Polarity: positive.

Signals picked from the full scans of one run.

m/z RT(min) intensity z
138.979 15.22 6.2e1 -
338.338 15.24 2.9e1 -
614.485 15.24 2.8e1 -
115.966 15.27 9.9e1 -
621.274 15.27 4.6e1 -
554.178 15.29 4.0e2 1
371.103 15.29 3.7e2 1
569.196 15.29 1.3e2 -
519.146 15.29 1.3e2 -
537.155 15.29 1.1e2 1
520.142 15.29 7.1e1 -
117.962 15.29 5.1e1 -
560.136 15.29 3.3e1 -
584.218 15.29 2.6e1 -
752.493 15.30 7.2e1 1
111.019 15.32 8.6e1 -
712.463 15.32 5.3e1 -
112.017 15.32 5.2e1 -
182.961 15.32 5.0e1 -
101.508 15.32 3.7e1 -
429.373 15.34 3.0e1 -
133.976 15.37 3.6e1 -
715.199 15.37 2.3e1 1
526.425 15.41 2.5e1 -
240.270 15.44 3.5e1 -
272.278 15.46 1.8e2 -
753.488 15.46 3.9e1 -
256.265 15.47 4.2e1 -
780.556 15.47 2.4e1 -
658.521 15.49 2.4e1 -
672.428 15.53 5.5e1 -
243.887 15.53 5.1e1 -
140.992 15.56 2.3e1 -
526.435 15.58 2.8e1 -
614.492 15.58 2.3e1 -
149.933 15.61 3.3e1 -
112.017 15.61 3.2e1 -
753.498 15.63 3.0e1 -
243.889 15.64 4.2e1 -
794.578 15.64 3.0e1 -
570.464 15.64 2.9e1 -
282.280 15.64 2.3e1 -
338.342 15.66 2.9e2 1
384.348 15.66 2.0e2 1
712.454 15.68 3.9e1 -
536.168 15.70 3.8e1 -
795.581 15.70 2.4e1 -
712.461 15.75 2.6e1 -
243.885 15.76 4.3e1 -
406.932 15.78 3.8e1 -
408.931 15.80 5.3e1 -
484.404 15.80 4.5e1 -
410.933 15.80 2.3e1 -
570.461 15.85 3.1e1 -
111.019 15.87 5.3e1 -
716.568 15.87 2.3e1 -
391.288 15.93 2.6e1 -
284.295 15.95 1.8e2 1
780.556 15.97 7.0e1 1
714.471 15.97 3.2e1 1
526.435 15.98 2.9e1 -
310.311 16.02 2.4e2 -
712.461 16.02 3.4e1 1
672.424 16.04 3.4e1 -
674.447 16.04 3.3e1 -
102.092 16.07 2.5e1 -
570.469 16.12 2.3e1 -
646.387 16.14 2.7e1 -
336.327 16.17 5.8e1 -
170.097 16.24 2.3e1 -
628.196 16.26 2.5e2 1
147.936 16.31 3.3e1 -
607.297 16.32 1.3e2 -
149.935 16.32 2.6e1 -
101.071 16.51 1.9e2 -
149.931 16.56 2.3e1 -
391.285 16.68 1.3e2 -
610.190 16.82 9.2e1 1
536.169 16.95 1.3e2 -
538.168 16.95 5.5e1 -
338.343 17.02 9.3e1 -
147.935 17.14 2.4e1 -
149.935 17.31 2.4e1 -
102.129 17.40 2.3e1 -
102.093 17.60 7.0e1 -
112.087 17.60 3.3e1 -
102.091 17.62 6.8e1 -
102.126 17.63 3.7e1 1
781.187 17.67 1.1e2 -
784.188 17.67 3.6e1 -
498.911 17.70 2.7e1 -
226.955 17.74 6.8e1 -
100.509 17.82 6.9e2 -
139.989 17.82 3.6e2 -
117.961 17.82 3.2e2 -
138.979 17.82 2.7e2 -
295.885 17.82 1.8e2 -
133.977 17.82 1.8e2 -
101.510 17.82 1.5e2 -
101.012 17.82 1.4e2 -
112.018 17.82 9.3e1 -
135.973 17.82 9.0e1 -
188.982 17.82 5.1e1 -
115.965 17.84 3.7e2 -
137.967 17.84 1.4e2 -
306.895 17.84 1.3e2 -
100.014 17.84 1.1e2 -
153.962 17.84 5.0e1 -
154.970 17.85 1.6e2 -
125.966 17.85 1.1e2 -
109.971 17.85 6.4e1 -
178.994 17.85 5.7e1 -
271.896 17.85 4.4e1 -
126.972 17.85 4.2e1 -
158.006 17.85 2.8e1 -
124.960 17.87 4.0e1 -
155.974 17.87 3.4e1 -
140.955 17.89 1.8e2 -
108.964 17.89 7.8e1 -
304.891 17.89 5.9e1 -
149.958 17.89 3.4e1 -
241.883 17.91 3.2e1 -
113.963 17.92 4.3e2 -
112.959 17.92 9.6e1 -
270.887 17.92 5.8e1 -
363.797 17.92 4.3e1 -
408.788 17.94 1.1e2 -
158.961 17.96 4.7e2 -
128.953 17.96 1.1e2 -
453.784 17.96 1.1e2 -
246.863 17.96 1.1e2 -
159.969 17.96 7.6e1 -
156.968 17.96 6.3e1 -
111.972 17.96 4.3e1 -
289.889 17.96 3.7e1 -
271.886 17.96 3.3e1 -
416.786 17.96 2.6e1 -
110.017 17.96 2.3e1 -
141.959 17.97 5.2e2 -
186.959 17.97 2.8e2 -
303.886 17.97 1.5e2 -
145.932 17.97 1.2e2 -
258.883 17.97 1.2e2 -
114.971 17.97 1.0e2 -
263.869 17.97 6.1e1 -
156.971 17.97 5.9e1 -
275.890 17.97 5.5e1 -
139.965 17.97 4.4e1 -
136.461 17.97 3.3e1 -
512.825 17.97 3.1e1 -
182.976 17.99 9.3e1 -
142.966 17.99 7.8e1 -
640.604 17.99 2.5e1 -
130.968 18.01 1.1e2 -
257.853 18.01 5.6e1 -
523.681 18.01 3.2e1 -
253.857 18.01 3.1e1 -
521.688 18.01 2.8e1 -
305.893 18.01 2.3e1 -
117.937 18.02 9.0e1 -
287.891 18.02 7.5e1 -
410.791 18.02 4.8e1 -
255.856 18.02 3.6e1 -
404.772 18.02 2.6e1 -
302.856 18.04 8.0e1 -
301.860 18.04 8.0e1 -
298.860 18.04 6.5e1 -
446.768 18.04 3.6e1 -
517.686 18.04 2.4e1 -
641.597 18.04 2.3e1 -
439.763 18.06 3.6e1 -
138.981 18.08 4.3e1 -
445.757 18.08 2.4e1 -
442.764 18.09 4.0e1 -
445.768 18.09 3.2e1 -
447.776 18.11 3.1e1 -
401.750 18.16 3.0e1 -
154.967 18.33 3.5e1 -
117.960 18.35 3.2e1 -
303.879 18.40 3.1e1 -
306.881 18.42 2.9e1 -
298.858 18.42 2.2e1 -
142.992 18.50 3.2e1 -
114.965 18.55 3.4e1 -
145.930 18.64 5.6e1 -
128.950 18.65 2.7e1 -
117.934 18.65 2.3e1 -
297.083 18.74 2.4e1 -
154.968 18.76 3.2e1 -
186.966 18.77 1.0e2 -
139.992 18.82 3.6e1 -
147.955 18.82 2.6e1 -
114.966 18.96 2.8e1 -
142.993 19.03 3.1e1 -
147.951 19.13 2.3e1 -
297.087 19.15 2.7e1 -
117.936 19.18 2.7e1 -
145.930 19.21 4.5e1 -
114.959 19.21 3.1e1 -
142.990 19.23 3.8e1 -
